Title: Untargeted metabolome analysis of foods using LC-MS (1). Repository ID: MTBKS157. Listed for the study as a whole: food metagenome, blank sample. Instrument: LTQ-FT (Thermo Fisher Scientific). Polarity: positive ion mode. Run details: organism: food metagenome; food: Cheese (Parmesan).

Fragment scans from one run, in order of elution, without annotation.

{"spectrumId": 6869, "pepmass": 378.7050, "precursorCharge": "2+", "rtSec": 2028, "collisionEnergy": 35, "mz_array": [514.3408, 513.3769, 495.4875, 494.3505, 477.4259, 476.4302, 370.8138, 369.9754, 361.5126, 360.7027, 356.0663, 321.3643, 320.4585, 305.2092, 264.1595, 263.2014, 261.1529, 226.0671], "intensity_array": [3, 14, 7, 60, 3, 5, 13, 100, 6, 6, 10, 14, 3, 12, 5, 32, 6, 5]}

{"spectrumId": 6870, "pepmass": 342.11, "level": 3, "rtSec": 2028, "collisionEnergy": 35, "mz_array": [324.1407, 298.2470, 295.9816, 280.2575, 229.1368, 225.0385, 117.9715], "intensity_array": [100, 24, 19, 5, 5, 28, 64]}

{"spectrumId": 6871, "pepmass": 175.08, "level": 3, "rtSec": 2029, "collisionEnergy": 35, "mz_array": [158.0476, 156.9850, 129.9547, 116.0240, 114.0914], "intensity_array": [100, 87, 7, 17, 6]}

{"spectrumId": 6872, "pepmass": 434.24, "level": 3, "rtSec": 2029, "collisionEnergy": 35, "mz_array": [253.1163, 225.1638], "intensity_array": [100, 44]}

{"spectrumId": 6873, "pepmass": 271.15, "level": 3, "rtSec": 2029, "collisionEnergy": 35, "mz_array": [252.6126, 243.2093, 237.6983], "intensity_array": [5, 100, 9]}

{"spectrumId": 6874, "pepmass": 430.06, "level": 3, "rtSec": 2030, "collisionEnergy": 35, "mz_array": [421.8566, 421.1785, 415.8826, 407.2260, 403.4081, 398.4543, 374.2994, 373.2122, 364.1664, 362.9605, 357.5629, 356.5887, 355.7811, 350.6138, 341.6925, 293.5405, 261.0885, 247.0388], "intensity_array": [35, 100, 10, 50, 12, 8, 13, 91, 68, 14, 25, 24, 81, 9, 35, 10, 10, 13]}

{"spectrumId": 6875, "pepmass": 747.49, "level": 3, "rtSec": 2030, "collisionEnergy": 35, "mz_array": [729.1077, 712.3351, 616.8035, 456.3364, 391.4732, 357.3491, 340.3575, 338.8693, 242.2819, 225.9951], "intensity_array": [11, 6, 19, 51, 14, 100, 8, 5, 8, 5]}

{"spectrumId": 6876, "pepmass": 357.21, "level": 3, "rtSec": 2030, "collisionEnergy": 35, "mz_array": [340.2429, 339.1219, 260.3016, 259.6878, 226.1159, 114.9385], "intensity_array": [22, 8, 10, 4, 100, 4]}

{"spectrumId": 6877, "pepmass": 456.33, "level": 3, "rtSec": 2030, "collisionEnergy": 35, "mz_array": [438.4301, 357.2840, 260.3341, 243.1372, 242.1859, 196.8463], "intensity_array": [82, 100, 12, 92, 19, 14]}

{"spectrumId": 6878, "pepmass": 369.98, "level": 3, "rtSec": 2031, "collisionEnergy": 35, "mz_array": [361.7377, 360.7791, 347.6133, 346.8500, 338.9707, 321.3866, 294.0972, 263.9631, 263.1975, 250.8570, 226.7072, 217.2570], "intensity_array": [57, 38, 13, 60, 15, 52, 8, 10, 100, 6, 10, 14]}

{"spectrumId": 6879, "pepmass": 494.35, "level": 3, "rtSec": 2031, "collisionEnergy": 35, "mz_array": [477.3670, 476.3336, 466.5378, 459.3139, 449.4593, 448.4677, 397.5451, 381.4510, 379.6751, 363.2493, 362.3328, 361.5858, 346.3865, 339.3894, 320.1877, 251.3479, 250.7343, 219.0662], "intensity_array": [87, 45, 8, 22, 100, 5, 30, 4, 4, 16, 7, 4, 9, 9, 3, 6, 4, 5]}

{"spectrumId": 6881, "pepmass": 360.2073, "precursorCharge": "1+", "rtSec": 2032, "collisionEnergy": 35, "mz_array": [342.0679, 324.1671, 298.3316, 271.2819, 247.1398, 243.0653, 229.2034, 225.0830, 175.1399, 158.1106, 117.9624], "intensity_array": [100, 10, 7, 4, 55, 35, 7, 4, 24, 12, 6]}

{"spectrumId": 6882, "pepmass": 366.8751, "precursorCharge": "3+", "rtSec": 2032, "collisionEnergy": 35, "mz_array": [769.4772, 768.5646, 514.5635, 449.0102, 355.3052, 351.0746, 350.2564, 202.8913, 127.0035], "intensity_array": [4, 6, 71, 100, 4, 8, 3, 4, 3]}

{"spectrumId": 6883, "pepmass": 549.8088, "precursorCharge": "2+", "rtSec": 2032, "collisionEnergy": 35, "mz_array": [897.6185, 896.6414, 856.4725, 855.5227, 769.5004, 768.5081, 448.9780, 437.4374, 385.1858], "intensity_array": [3, 6, 3, 8, 33, 100, 39, 3, 3]}

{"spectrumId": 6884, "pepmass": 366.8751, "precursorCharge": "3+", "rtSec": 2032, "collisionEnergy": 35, "mz_array": [768.5411, 515.4852, 514.6108, 485.3960, 449.1287, 355.3112, 351.2164, 350.3455, 307.9719, 202.9137, 175.0736], "intensity_array": [5, 8, 78, 3, 100, 3, 10, 3, 3, 5, 4]}

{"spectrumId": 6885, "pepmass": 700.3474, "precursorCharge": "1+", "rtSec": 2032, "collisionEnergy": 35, "mz_array": [683.3350, 682.2524, 667.7859, 568.2477, 471.2202, 453.5049, 452.8953, 443.3387, 425.3205, 382.3180, 372.0660, 354.0272, 329.2262, 324.2803, 313.3914, 230.1105], "intensity_array": [4, 3, 4, 8, 100, 10, 7, 9, 5, 5, 9, 14, 7, 4, 4, 38]}

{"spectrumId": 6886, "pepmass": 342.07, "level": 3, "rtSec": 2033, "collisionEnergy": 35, "mz_array": [324.1178, 314.2290, 298.2360, 296.3737, 294.2427, 254.2748, 253.3451, 229.3717, 224.9209, 117.9975], "intensity_array": [100, 5, 11, 16, 6, 4, 4, 4, 47, 83]}

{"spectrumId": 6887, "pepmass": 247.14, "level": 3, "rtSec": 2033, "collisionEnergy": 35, "mz_array": [230.1410, 229.1461, 213.1426, 212.1050, 205.1600, 188.1166, 187.0951, 175.1116, 169.0972, 166.8655, 156.9369, 114.9773, 113.9829, 113.0557, 111.9705], "intensity_array": [26, 45, 46, 15, 7, 36, 100, 63, 4, 5, 11, 8, 42, 11, 5]}

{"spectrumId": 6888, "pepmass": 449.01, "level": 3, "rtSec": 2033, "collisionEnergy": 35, "mz_array": [440.9138, 440.2339, 384.8937, 336.2043, 244.3912, 226.1080], "intensity_array": [18, 100, 40, 4, 4, 5]}

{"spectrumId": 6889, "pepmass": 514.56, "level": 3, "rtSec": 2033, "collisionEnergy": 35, "mz_array": [506.1227, 486.5897, 385.3669, 384.7317, 375.6522, 372.5055, 260.2284, 256.2150, 243.1582, 216.2203, 215.0628, 167.2249], "intensity_array": [13, 12, 42, 34, 6, 7, 100, 3, 10, 7, 28, 7]}

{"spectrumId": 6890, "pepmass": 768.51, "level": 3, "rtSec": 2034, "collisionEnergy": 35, "mz_array": [751.5709, 640.3922, 636.5042, 525.4195, 507.3447, 497.3025, 485.5037, 480.2128, 479.3462, 450.4771, 414.2489, 397.0383, 395.2781, 355.2638, 354.2809, 284.2242, 283.3698, 272.3270], "intensity_array": [46, 9, 9, 100, 36, 21, 16, 14, 10, 11, 13, 39, 39, 11, 11, 31, 15, 14]}

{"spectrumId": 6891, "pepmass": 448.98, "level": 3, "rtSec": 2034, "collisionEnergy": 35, "mz_array": [441.0806, 440.2675, 412.5645, 385.1127, 355.2123, 327.9200], "intensity_array": [10, 100, 8, 22, 5, 11]}

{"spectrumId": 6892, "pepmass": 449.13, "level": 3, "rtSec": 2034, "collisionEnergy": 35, "mz_array": [440.9295, 440.1538, 431.2876, 385.0421, 226.0997], "intensity_array": [24, 100, 3, 32, 3]}

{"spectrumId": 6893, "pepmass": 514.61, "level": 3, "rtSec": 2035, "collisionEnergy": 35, "mz_array": [506.1112, 449.1259, 385.9105, 385.0195, 373.2366, 355.4045, 325.9279, 270.2665, 261.2752, 260.1586, 254.2586, 243.1849, 215.0749], "intensity_array": [13, 60, 7, 100, 5, 3, 4, 3, 7, 57, 6, 25, 62]}

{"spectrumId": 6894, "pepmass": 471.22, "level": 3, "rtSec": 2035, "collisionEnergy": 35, "mz_array": [453.2454, 443.2271, 424.9922, 372.3311, 371.3538, 370.1058, 358.3314, 354.2202, 323.9423, 247.4056, 231.2284, 229.0565, 185.1781], "intensity_array": [100, 92, 81, 46, 9, 5, 5, 19, 5, 6, 3, 14, 17]}

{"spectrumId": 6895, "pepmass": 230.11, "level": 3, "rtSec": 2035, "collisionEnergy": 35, "mz_array": [213.1222, 212.1276, 132.9253, 116.0161], "intensity_array": [100, 39, 29, 22]}

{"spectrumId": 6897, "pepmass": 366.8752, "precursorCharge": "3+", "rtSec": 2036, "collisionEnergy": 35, "mz_array": [768.5036, 514.5578, 485.4478, 449.0611, 440.1342, 350.7081, 203.0203, 175.0213, 127.0119], "intensity_array": [8, 86, 4, 100, 4, 11, 4, 4, 4]}

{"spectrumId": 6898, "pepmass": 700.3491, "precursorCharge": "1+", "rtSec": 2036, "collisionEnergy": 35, "mz_array": [690.8251, 683.1594, 645.3530, 643.6245, 597.9422, 568.4584, 471.3362, 453.0930, 443.3594, 425.1915, 382.2658, 372.1883, 354.0936, 343.8578, 329.1873, 326.1465, 259.1657, 230.1511], "intensity_array": [17, 7, 13, 5, 12, 10, 100, 29, 9, 15, 3, 24, 12, 3, 4, 6, 12, 89]}

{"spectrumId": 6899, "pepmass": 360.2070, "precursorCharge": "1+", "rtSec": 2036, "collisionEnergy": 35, "mz_array": [342.1007, 324.1553, 271.1507, 247.1281, 243.0824, 229.1615, 225.0756, 187.1516, 175.1146, 157.9599, 117.9354], "intensity_array": [84, 3, 4, 100, 23, 11, 5, 4, 8, 4, 7]}

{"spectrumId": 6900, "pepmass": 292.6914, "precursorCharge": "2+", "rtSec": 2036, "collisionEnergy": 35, "mz_array": [453.4003, 357.3329, 340.3089, 283.9641, 275.0803, 269.7176, 261.2200, 247.1642, 228.1961, 227.1912, 182.0886, 132.0947], "intensity_array": [100, 36, 5, 87, 10, 3, 3, 14, 17, 10, 5, 14]}

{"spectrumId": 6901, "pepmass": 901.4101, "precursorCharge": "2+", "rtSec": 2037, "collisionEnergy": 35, "mz_array": [1800.0800, 1798.9299, 1791.5011, 1785.6979, 1779.3567, 1773.6080, 1770.1356, 1751.4081, 1746.1688, 1689.9142, 1661.4222, 1595.1014, 1510.8420, 1348.8093, 1057.2925, 854.5415, 611.4566, 465.0677], "intensity_array": [17, 35, 50, 44, 18, 17, 100, 18, 26, 70, 31, 16, 52, 21, 40, 24, 16, 20]}

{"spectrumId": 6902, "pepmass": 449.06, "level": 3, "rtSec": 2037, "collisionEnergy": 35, "mz_array": [440.9871, 440.2274, 431.8582, 385.0299, 244.1390], "intensity_array": [20, 100, 4, 37, 3]}

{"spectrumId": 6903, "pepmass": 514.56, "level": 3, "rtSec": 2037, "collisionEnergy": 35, "mz_array": [505.7528, 428.5220, 388.6738, 385.7597, 385.1174, 357.3353, 260.1863, 257.6332, 244.1571, 242.8481, 215.3107, 214.6998, 177.4027, 167.0542], "intensity_array": [36, 9, 24, 4, 100, 6, 85, 5, 14, 11, 11, 4, 11, 13]}

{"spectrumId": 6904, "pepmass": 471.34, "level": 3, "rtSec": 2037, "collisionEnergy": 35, "mz_array": [453.2438, 443.2268, 425.3168, 424.6258, 386.3544, 372.2446, 358.2819, 354.1357, 342.0629, 326.5674, 324.2447, 313.1935, 243.3315, 229.3175, 225.1211, 213.3438, 200.8074, 185.1029], "intensity_array": [100, 42, 44, 39, 4, 44, 3, 51, 4, 9, 11, 7, 6, 9, 4, 18, 5, 6]}

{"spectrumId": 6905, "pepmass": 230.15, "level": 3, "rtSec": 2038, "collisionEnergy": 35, "mz_array": [213.1285, 133.0625], "intensity_array": [100, 3]}

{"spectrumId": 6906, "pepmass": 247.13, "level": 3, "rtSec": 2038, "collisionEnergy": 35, "mz_array": [230.1110, 229.1585, 213.1045, 212.0013, 188.0196, 187.0061, 175.1746, 169.0670, 157.0302, 114.9935, 113.8874, 113.0529, 112.0415], "intensity_array": [15, 43, 33, 9, 38, 100, 80, 4, 3, 14, 20, 7, 6]}

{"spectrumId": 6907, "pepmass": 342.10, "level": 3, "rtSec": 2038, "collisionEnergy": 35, "mz_array": [324.1870, 314.2522, 298.3973, 229.2681, 224.8870, 117.9102], "intensity_array": [100, 12, 4, 15, 17, 50]}

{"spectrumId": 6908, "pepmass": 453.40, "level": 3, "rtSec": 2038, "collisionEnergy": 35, "mz_array": [436.2915, 419.4381, 418.3460, 408.3934, 339.1760, 309.1561, 226.1562, 212.1234], "intensity_array": [100, 5, 66, 8, 8, 8, 14, 3]}

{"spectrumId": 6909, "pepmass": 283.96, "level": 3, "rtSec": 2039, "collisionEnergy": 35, "mz_array": [274.9991, 269.8319, 261.1845, 243.1017, 228.0694, 220.1705, 210.2509, 191.3196, 182.9938, 153.8943, 129.0427, 86.1275], "intensity_array": [100, 43, 93, 14, 44, 6, 4, 4, 9, 3, 5, 5]}

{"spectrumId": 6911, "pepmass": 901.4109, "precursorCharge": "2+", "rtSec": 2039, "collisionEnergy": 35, "mz_array": [1802.5398, 1797.9618, 1787.4447, 1765.8412, 1731.0450, 1723.0531, 1511.0175, 1472.7601, 1348.7885, 1348.1252, 1219.4178, 1057.5381, 939.6960, 820.6191, 810.1879, 610.4142, 454.1457, 274.1432], "intensity_array": [14, 15, 100, 13, 10, 9, 25, 13, 12, 57, 39, 28, 18, 39, 27, 25, 23, 10]}

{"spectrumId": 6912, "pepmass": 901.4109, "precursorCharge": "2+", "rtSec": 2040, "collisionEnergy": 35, "mz_array": [1784.1969, 1753.0349, 1510.8304, 1348.4404, 1287.8939, 1219.4370, 1218.7729, 1057.5388, 854.4491, 757.7625, 755.7668, 675.7084, 674.9044, 657.2106, 529.3378, 453.8994, 292.0772, 274.0120], "intensity_array": [10, 8, 24, 100, 9, 36, 8, 71, 20, 8, 39, 7, 22, 8, 19, 11, 25, 27]}

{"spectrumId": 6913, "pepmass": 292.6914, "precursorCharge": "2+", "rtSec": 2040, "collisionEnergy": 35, "mz_array": [453.3950, 357.3182, 340.3364, 283.9360, 275.1961, 261.2618, 247.1761, 228.1022, 227.1249, 182.0018, 132.0043], "intensity_array": [100, 32, 5, 100, 15, 3, 38, 16, 13, 11, 14]}

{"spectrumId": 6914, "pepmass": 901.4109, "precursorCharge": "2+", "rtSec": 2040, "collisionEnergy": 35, "mz_array": [1796.0724, 1511.5781, 1510.5433, 1349.6318, 1348.6653, 1220.6199, 1219.7228, 1058.5653, 1057.5751, 855.7969, 855.1696, 854.4475, 755.8777, 610.6144, 529.7792, 454.0869, 291.9356, 274.0714], "intensity_array": [11, 63, 17, 100, 35, 27, 47, 39, 49, 11, 16, 38, 39, 22, 11, 11, 15, 20]}

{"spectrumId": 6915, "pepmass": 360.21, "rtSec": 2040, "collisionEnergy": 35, "mz_array": [342.0881, 300.2711, 247.1417, 243.0423, 229.2069, 187.1353, 117.9466], "intensity_array": [55, 3, 100, 18, 13, 4, 4]}

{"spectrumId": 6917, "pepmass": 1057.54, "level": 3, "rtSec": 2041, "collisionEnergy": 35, "mz_array": [855.2063, 854.5059, 837.4542, 641.4434, 444.2825], "intensity_array": [7, 100, 4, 4, 6]}

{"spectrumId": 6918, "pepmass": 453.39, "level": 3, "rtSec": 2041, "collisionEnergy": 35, "mz_array": [436.2747, 425.5123, 418.4507, 408.3379, 339.2443, 325.2265, 309.3734, 226.0472], "intensity_array": [100, 5, 91, 12, 10, 4, 8, 17]}

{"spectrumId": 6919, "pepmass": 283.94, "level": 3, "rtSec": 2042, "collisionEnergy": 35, "mz_array": [274.9386, 269.7047, 266.7513, 265.2570, 261.1378, 243.2493, 228.1502, 227.1599, 218.8883, 183.1287, 129.1170], "intensity_array": [100, 80, 6, 4, 85, 17, 30, 6, 7, 14, 12]}

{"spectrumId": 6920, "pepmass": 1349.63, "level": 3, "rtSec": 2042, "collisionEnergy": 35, "mz_array": [1296.6448, 828.9834, 795.5865, 389.3790], "intensity_array": [22, 18, 32, 100]}

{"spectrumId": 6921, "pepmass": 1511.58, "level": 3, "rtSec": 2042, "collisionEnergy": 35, "mz_array": [1498.6138, 1219.4751], "intensity_array": [42, 100]}

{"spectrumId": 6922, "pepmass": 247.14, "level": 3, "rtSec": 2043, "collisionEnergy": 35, "mz_array": [230.1319, 229.1234, 213.0956, 212.0894, 205.2409, 188.1286, 187.0564, 175.1091, 169.0727, 158.0617, 157.1555, 143.0994, 115.0002, 113.9946, 113.0191, 112.0321], "intensity_array": [17, 36, 37, 9, 3, 37, 100, 73, 11, 7, 4, 4, 16, 22, 6, 5]}

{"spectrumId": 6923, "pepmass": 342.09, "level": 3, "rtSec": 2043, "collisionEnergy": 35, "mz_array": [325.2592, 324.1852, 313.9622, 295.9565, 224.8929, 197.3578, 187.2698, 118.0153], "intensity_array": [4, 97, 3, 13, 17, 4, 4, 100]}

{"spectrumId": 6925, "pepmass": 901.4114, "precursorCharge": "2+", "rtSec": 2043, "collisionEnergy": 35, "mz_array": [1769.2614, 1731.1129, 1672.8508, 1510.5958, 1488.0272, 1348.5590, 1219.5122, 1057.4590, 947.9860, 925.5524, 881.5833, 856.0118, 755.7921, 674.6263, 658.1705, 650.9101, 529.7941, 454.9051], "intensity_array": [71, 21, 24, 50, 30, 47, 58, 100, 17, 17, 32, 22, 22, 19, 16, 31, 22, 16]}

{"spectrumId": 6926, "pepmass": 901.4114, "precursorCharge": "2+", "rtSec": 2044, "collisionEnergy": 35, "mz_array": [1510.7120, 1378.3739, 1348.6052, 1248.5232, 1219.5380, 1057.4917, 948.3997, 854.6164, 755.7756, 675.2136, 674.4658, 657.2621, 610.0211, 529.2588, 453.9127, 292.2049, 291.5539, 274.1519], "intensity_array": [71, 10, 100, 5, 44, 100, 8, 46, 20, 5, 11, 7, 12, 24, 12, 6, 14, 20]}

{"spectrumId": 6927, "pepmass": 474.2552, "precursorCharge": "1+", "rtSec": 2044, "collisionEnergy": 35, "mz_array": [463.0901, 457.3141, 456.2694, 439.2613, 428.3643, 411.2968, 375.2744, 374.1937, 343.1228, 326.1888, 261.0914, 244.1341, 243.0623, 214.1317, 197.0762], "intensity_array": [3, 50, 87, 42, 5, 14, 4, 3, 100, 11, 33, 3, 29, 10, 7]}

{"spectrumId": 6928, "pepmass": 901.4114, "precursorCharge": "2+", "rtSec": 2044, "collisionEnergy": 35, "mz_array": [1796.5408, 1788.5402, 1716.5118, 1511.7313, 1510.7881, 1349.7131, 1348.4943, 1220.5015, 1219.6299, 1058.5996, 1057.5200, 855.5889, 854.5292, 755.8798, 675.0773, 658.3693, 292.1066, 274.0776], "intensity_array": [15, 91, 44, 54, 33, 100, 23, 45, 36, 62, 19, 34, 38, 47, 19, 12, 25, 14]}

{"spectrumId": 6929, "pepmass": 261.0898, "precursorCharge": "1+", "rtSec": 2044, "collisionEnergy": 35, "mz_array": [242.9784, 215.0347, 213.1665, 167.0373, 149.9706, 132.0540], "intensity_array": [100, 36, 25, 12, 9, 3]}

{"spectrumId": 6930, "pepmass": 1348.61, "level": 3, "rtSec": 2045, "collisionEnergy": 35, "mz_array": [850.1168, 412.0760], "intensity_array": [100, 22]}

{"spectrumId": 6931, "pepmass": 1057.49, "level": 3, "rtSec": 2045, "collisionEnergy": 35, "mz_array": [1052.8579, 905.1311, 854.5977, 837.4590, 747.9783, 722.5066, 527.1958, 444.3255], "intensity_array": [13, 5, 100, 3, 7, 4, 5, 8]}

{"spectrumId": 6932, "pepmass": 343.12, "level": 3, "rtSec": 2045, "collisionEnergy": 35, "mz_array": [326.0079, 314.9156, 244.2058, 226.3554, 214.0873, 211.2628, 197.0259], "intensity_array": [100, 17, 26, 4, 40, 3, 7]}

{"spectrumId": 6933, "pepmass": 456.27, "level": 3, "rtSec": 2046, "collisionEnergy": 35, "mz_array": [439.3387, 421.0316, 411.1106, 385.2856, 357.2279, 340.2786, 328.3395, 326.4319, 325.2827, 214.0771, 197.2478], "intensity_array": [64, 6, 3, 14, 11, 10, 5, 3, 100, 14, 6]}

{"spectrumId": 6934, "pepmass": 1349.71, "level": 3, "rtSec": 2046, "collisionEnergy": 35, "mz_array": [854.5056, 826.7131, 628.5122, 577.2753, 568.9026, 502.8733, 372.5874], "intensity_array": [56, 38, 72, 100, 36, 62, 20]}

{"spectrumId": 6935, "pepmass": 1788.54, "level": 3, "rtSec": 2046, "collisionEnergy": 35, "mz_array": [1777.3209, 1775.8151, 1771.4969, 1768.1880, 1750.0521, 1748.7206, 1738.3781, 1721.4075, 1715.5127, 1713.5905, 1712.5101, 1708.0558, 1680.4502, 1676.5048, 1633.4669, 1625.2125, 1527.8826, 906.5847], "intensity_array": [23, 14, 57, 6, 7, 20, 16, 100, 8, 11, 7, 9, 12, 6, 12, 6, 13, 17]}

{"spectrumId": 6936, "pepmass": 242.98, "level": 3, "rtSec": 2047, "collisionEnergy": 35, "mz_array": [215.0259, 195.0445, 167.0352], "intensity_array": [100, 43, 45]}

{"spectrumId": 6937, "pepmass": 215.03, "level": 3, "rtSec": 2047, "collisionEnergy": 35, "mz_array": [166.9528], "intensity_array": [100]}

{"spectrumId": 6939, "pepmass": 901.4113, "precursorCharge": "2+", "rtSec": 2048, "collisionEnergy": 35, "mz_array": [1794.0582, 1793.4227, 1791.4181, 1780.6241, 1705.2322, 1510.5366, 1348.5863, 1219.4565, 1097.8330, 1057.6594, 854.5366, 811.5673, 755.7583, 747.0566, 746.2820, 610.3331, 453.9664, 291.9933], "intensity_array": [11, 6, 14, 7, 6, 29, 100, 25, 8, 67, 33, 7, 11, 6, 6, 24, 14, 9]}

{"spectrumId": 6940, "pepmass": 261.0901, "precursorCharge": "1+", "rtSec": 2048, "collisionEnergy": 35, "mz_array": [242.9939, 214.9866, 213.1386, 167.1175, 150.0687], "intensity_array": [100, 38, 25, 10, 7]}

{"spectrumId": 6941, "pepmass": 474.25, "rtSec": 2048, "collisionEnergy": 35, "mz_array": [466.3596, 465.4998, 463.2869, 457.3141, 456.3109, 439.3495, 438.7444, 428.4726, 411.3834, 402.3537, 375.2007, 373.9789, 343.2599, 326.3121, 261.0634, 244.0937, 243.0903, 214.1636], "intensity_array": [10, 24, 16, 65, 100, 29, 7, 6, 16, 8, 8, 8, 98, 9, 36, 6, 39, 12]}

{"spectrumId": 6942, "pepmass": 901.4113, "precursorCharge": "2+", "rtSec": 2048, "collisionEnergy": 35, "mz_array": [1784.3490, 1511.6078, 1510.5931, 1349.6981, 1348.7504, 1220.7275, 1219.4904, 1058.5521, 1057.5778, 889.4241, 855.5317, 854.5655, 756.0479, 675.4669, 610.6248, 529.5856, 291.9835, 274.1966], "intensity_array": [21, 62, 16, 100, 57, 78, 51, 100, 48, 18, 54, 35, 60, 22, 22, 31, 28, 26]}

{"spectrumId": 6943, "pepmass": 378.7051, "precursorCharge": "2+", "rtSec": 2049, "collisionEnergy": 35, "mz_array": [609.4271, 513.3848, 495.3720, 494.3689, 477.4744, 476.4153, 370.8966, 369.9846, 361.1449, 355.7611, 321.8548, 321.2427, 305.3026, 264.1163, 263.0831, 261.1355, 244.1030, 226.1165], "intensity_array": [3, 9, 11, 57, 3, 6, 10, 100, 5, 9, 3, 9, 5, 5, 35, 12, 3, 5]}

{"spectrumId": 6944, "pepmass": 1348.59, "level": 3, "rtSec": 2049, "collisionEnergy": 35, "mz_array": [895.6729], "intensity_array": [100]}

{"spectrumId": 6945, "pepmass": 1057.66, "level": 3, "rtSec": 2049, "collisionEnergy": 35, "mz_array": [925.4071, 855.1003, 854.4559, 837.6738, 812.3688, 722.5081], "intensity_array": [6, 9, 100, 6, 5, 10]}

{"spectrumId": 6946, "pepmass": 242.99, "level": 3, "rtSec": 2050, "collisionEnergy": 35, "mz_array": [214.9571, 195.0269, 167.0687], "intensity_array": [100, 48, 56]}

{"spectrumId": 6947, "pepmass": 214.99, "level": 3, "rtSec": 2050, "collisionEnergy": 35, "mz_array": [167.0138], "intensity_array": [100]}

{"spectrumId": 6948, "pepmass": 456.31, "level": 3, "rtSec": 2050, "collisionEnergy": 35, "mz_array": [439.2714, 393.3318, 385.5032, 357.2957, 340.2398, 325.3031, 244.1793, 243.2600, 225.9424, 214.1668, 197.0135, 196.4037, 170.8867, 168.2970], "intensity_array": [100, 6, 5, 7, 28, 54, 5, 6, 9, 27, 6, 9, 4, 6]}
